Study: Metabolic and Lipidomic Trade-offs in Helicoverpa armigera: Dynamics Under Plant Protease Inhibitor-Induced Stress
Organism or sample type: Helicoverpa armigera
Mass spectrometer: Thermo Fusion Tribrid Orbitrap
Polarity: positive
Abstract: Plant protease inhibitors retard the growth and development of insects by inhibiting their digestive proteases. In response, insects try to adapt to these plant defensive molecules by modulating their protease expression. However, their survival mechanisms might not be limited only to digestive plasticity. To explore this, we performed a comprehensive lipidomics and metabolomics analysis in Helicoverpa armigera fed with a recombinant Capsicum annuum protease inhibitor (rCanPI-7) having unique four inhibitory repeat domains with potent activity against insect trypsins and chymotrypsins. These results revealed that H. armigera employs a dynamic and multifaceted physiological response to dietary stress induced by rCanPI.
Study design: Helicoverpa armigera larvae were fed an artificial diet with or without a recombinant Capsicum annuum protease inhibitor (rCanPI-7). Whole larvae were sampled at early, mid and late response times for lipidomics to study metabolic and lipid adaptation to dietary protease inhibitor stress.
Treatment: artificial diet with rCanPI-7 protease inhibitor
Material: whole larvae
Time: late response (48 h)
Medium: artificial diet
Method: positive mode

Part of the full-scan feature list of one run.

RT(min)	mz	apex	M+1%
9.43	725.4963	8.4e4	-
9.43	482.5298	7.8e4	-
9.43	903.4979	7.1e4	-
9.43	653.5352	6.8e4	-
9.43	789.6207	5.5e4	-
9.43	564.4620	5.1e4	-
9.46	615.4991	5.4e5	45
9.46	395.3884	4.1e5	25
9.46	379.2592	2.4e5	19
9.46	657.4973	1.7e5	-
9.46	796.5478	1.5e5	54
9.46	683.5110	8.5e4	-
9.46	568.4572	4.6e4	-
9.46	652.5415	4.1e4	-
9.49	691.5388	5.0e5	48
9.49	766.5387	4.0e5	-
9.49	621.5202	2.5e5	46
9.49	622.5048	2.4e5	42
9.49	621.4475	1.9e5	40
9.49	763.4983	1.3e5	-
9.49	689.4760	9.4e4	-
9.49	831.4852	7.3e4	-
9.49	689.4348	7.0e4	-
9.49	698.4764	6.1e4	-
9.49	757.4222	6.1e4	-
9.49	672.4700	6.1e4	-
9.49	696.5781	5.5e4	-
9.49	768.5446	5.3e4	-
9.49	538.4468	4.2e4	-
9.52	674.5065	7.7e5	-
9.52	695.5103	7.2e5	39
9.52	686.4760	5.6e5	45
9.52	709.5735	3.8e5	44
9.52	613.4832	3.6e5	-
9.52	794.5338	3.4e5	-
9.52	615.4391	1.3e5	39
9.52	616.4213	1.3e5	45
9.52	732.5597	7.8e4	-
9.52	678.5673	6.0e4	-
9.52	621.3767	5.5e4	-
